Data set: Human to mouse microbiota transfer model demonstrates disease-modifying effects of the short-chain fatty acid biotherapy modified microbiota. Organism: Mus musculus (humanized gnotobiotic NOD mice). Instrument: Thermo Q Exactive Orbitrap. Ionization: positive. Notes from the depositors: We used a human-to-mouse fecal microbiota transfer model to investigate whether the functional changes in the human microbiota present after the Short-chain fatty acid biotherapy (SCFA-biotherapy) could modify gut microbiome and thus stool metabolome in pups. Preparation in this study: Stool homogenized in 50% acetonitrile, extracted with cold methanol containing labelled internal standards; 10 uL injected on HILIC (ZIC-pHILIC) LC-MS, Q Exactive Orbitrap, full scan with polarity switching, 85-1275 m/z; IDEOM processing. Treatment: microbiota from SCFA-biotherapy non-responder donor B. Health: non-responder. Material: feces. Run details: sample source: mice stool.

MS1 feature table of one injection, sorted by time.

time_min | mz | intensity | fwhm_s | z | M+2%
8.42 | 268.1540 | 3.7e6 | 18 | - | -
8.42 | 274.1408 | 2.6e6 | 15 | - | -
8.42 | 159.0850 | 2.3e6 | 34 | - | -
8.42 | 264.1455 | 1.7e6 | 36 | - | -
8.42 | 380.1930 | 1.7e6 | 14 | - | -
8.42 | 411.1777 | 1.3e6 | 12 | - | -
8.44 | 286.1417 | 4.9e6 | 60 | - | -
8.44 | 226.0828 | 4.4e6 | 25 | - | -
8.44 | 241.1179 | 4.3e6 | 39 | - | -
8.44 | 308.1356 | 3.5e6 | 28 | - | -
8.44 | 238.0829 | 2.4e6 | 12 | - | -
8.44 | 331.1294 | 2.1e6 | 20 | - | -
8.44 | 365.1357 | 1.5e6 | 50 | - | -
8.44 | 319.1500 | 1.4e6 | 15 | - | -
8.45 | 256.0648 | 2.0e6 | 32 | - | -
8.45 | 322.2132 | 1.7e6 | 60 | - | -
8.47 | 157.0864 | 1.8e6 | 30 | - | -
8.47 | 291.1077 | 1.6e6 | 32 | - | -
8.48 | 152.0710 | 4.3e6 | 16 | - | -
8.48 | 258.1091 | 3.9e6 | 18 | - | -
8.48 | 402.1763 | 1.4e6 | 34 | - | -
8.48 | 193.0922 | 1.3e6 | 12 | - | -
8.48 | 249.0862 | 1.2e6 | 32 | - | -
8.50 | 310.0901 | 3.7e6 | 14 | - | -
8.50 | 433.1344 | 1.6e6 | 25 | - | -
8.50 | 207.0660 | 1.5e6 | 44 | - | -
8.50 | 401.1158 | 1.3e6 | 10 | - | -
8.50 | 374.1814 | 1.3e6 | 18 | - | -
8.50 | 404.1545 | 1.2e6 | 14 | - | -
8.51 | 328.1378 | 5.0e6 | 104 | - | -
8.51 | 330.1541 | 2.2e6 | 37 | - | -
8.51 | 505.2955 | 2.1e6 | 28 | - | -
8.51 | 453.2348 | 1.3e6 | 35 | - | -
8.51 | 112.0759 | 1.2e6 | 42 | - | -
8.53 | 184.0975 | 5.0e6 | 17 | - | -
8.53 | 222.0879 | 3.7e6 | 28 | - | -
8.53 | 337.1549 | 2.4e6 | 32 | - | -
8.53 | 162.0765 | 2.0e6 | 33 | - | -
8.53 | 418.1712 | 1.5e6 | 34 | - | -
8.53 | 421.1622 | 1.3e6 | 9 | - | -
8.54 | 150.0918 | 3.4e6 | 15 | - | -
8.54 | 341.1337 | 2.4e6 | 15 | - | -
8.54 | 255.0977 | 1.9e6 | 24 | - | -
8.54 | 307.1287 | 1.8e6 | 63 | - | -
8.54 | 351.1763 | 1.6e6 | 29 | - | -
8.54 | 285.0954 | 1.4e6 | 57 | - | -
8.54 | 288.1570 | 1.4e6 | 11 | - | -
8.54 | 315.1707 | 1.4e6 | 14 | - | -
8.54 | 154.0867 | 1.3e6 | 25 | - | -
8.56 | 251.1029 | 5.0e6 | 53 | - | -
8.56 | 376.1961 | 2.8e6 | 15 | - | -
8.56 | 243.1069 | 1.5e6 | 49 | - | -
8.56 | 250.1189 | 1.4e6 | 20 | - | -
8.56 | 337.2128 | 1.4e6 | 19 | - | -
8.56 | 363.1548 | 1.3e6 | 9 | - | -
8.56 | 429.1660 | 1.3e6 | 24 | - | -
8.57 | 289.1185 | 2.9e6 | 18 | - | -
8.57 | 250.0938 | 2.8e6 | 20 | - | -
8.57 | 380.1549 | 1.4e6 | 17 | - | -
8.59 | 616.1872 | 4.1e6 | 51 | - | -
8.59 | 388.1597 | 2.7e6 | 71 | - | -
8.59 | 166.0504 | 1.8e6 | 12 | - | -
8.59 | 407.1913 | 1.6e6 | 15 | - | -
8.59 | 353.1360 | 1.3e6 | 14 | - | -
8.59 | 359.1609 | 1.3e6 | 24 | - | -
8.59 | 358.1090 | 1.3e6 | 29 | - | -
8.60 | 366.1540 | 5.6e6 | 19 | - | -
8.60 | 268.1301 | 3.6e6 | 18 | - | -
8.60 | 334.1497 | 2.5e6 | 33 | - | -
8.60 | 308.1620 | 1.9e6 | 22 | - | -
8.60 | 290.1371 | 1.8e6 | 19 | - | -
8.60 | 373.2817 | 1.8e6 | 40 | - | -
8.60 | 309.1088 | 1.8e6 | 11 | - | -
8.60 | 381.1378 | 1.7e6 | 49 | - | -
8.60 | 338.1835 | 1.5e6 | 7 | - | -
8.60 | 383.1466 | 1.4e6 | 33 | - | -
8.62 | 129.0549 | 2.2e6 | 24 | - | -
8.62 | 357.1660 | 2.0e6 | 72 | - | -
8.63 | 236.1285 | 3.2e6 | 53 | - | -
8.63 | 387.1561 | 1.5e6 | 24 | - | -
8.65 | 170.0927 | 3.5e6 | 17 | - | -
8.65 | 246.1454 | 3.0e6 | 45 | - | -
8.65 | 298.1482 | 1.8e6 | 15 | - | -
8.65 | 245.1133 | 1.4e6 | 22 | - | -
8.65 | 144.9826 | 1.3e6 | 64 | - | -
8.65 | 332.1978 | 1.2e6 | 15 | - | -
8.66 | 214.1193 | 5.3e6 | 24 | - | -
8.66 | 249.1165 | 3.1e6 | 26 | - | -
8.66 | 287.1607 | 2.0e6 | 69 | - | -
8.66 | 238.1289 | 1.6e6 | 26 | - | -
8.66 | 361.1714 | 1.4e6 | 35 | - | -
8.66 | 139.0394 | 1.3e6 | 18 | - | -
8.66 | 118.0866 | 1.2e6 | 33 | - | -
8.68 | 362.1820 | 4.2e6 | 28 | - | -
8.68 | 184.0611 | 3.5e6 | 21 | - | -
8.68 | 158.0922 | 2.4e6 | 13 | - | -
8.68 | 367.1583 | 1.9e6 | 15 | - | -
8.68 | 225.0763 | 1.6e6 | 48 | - | -
8.68 | 196.1082 | 1.5e6 | 16 | - | -
8.69 | 134.0815 | 4.3e6 | 37 | - | -
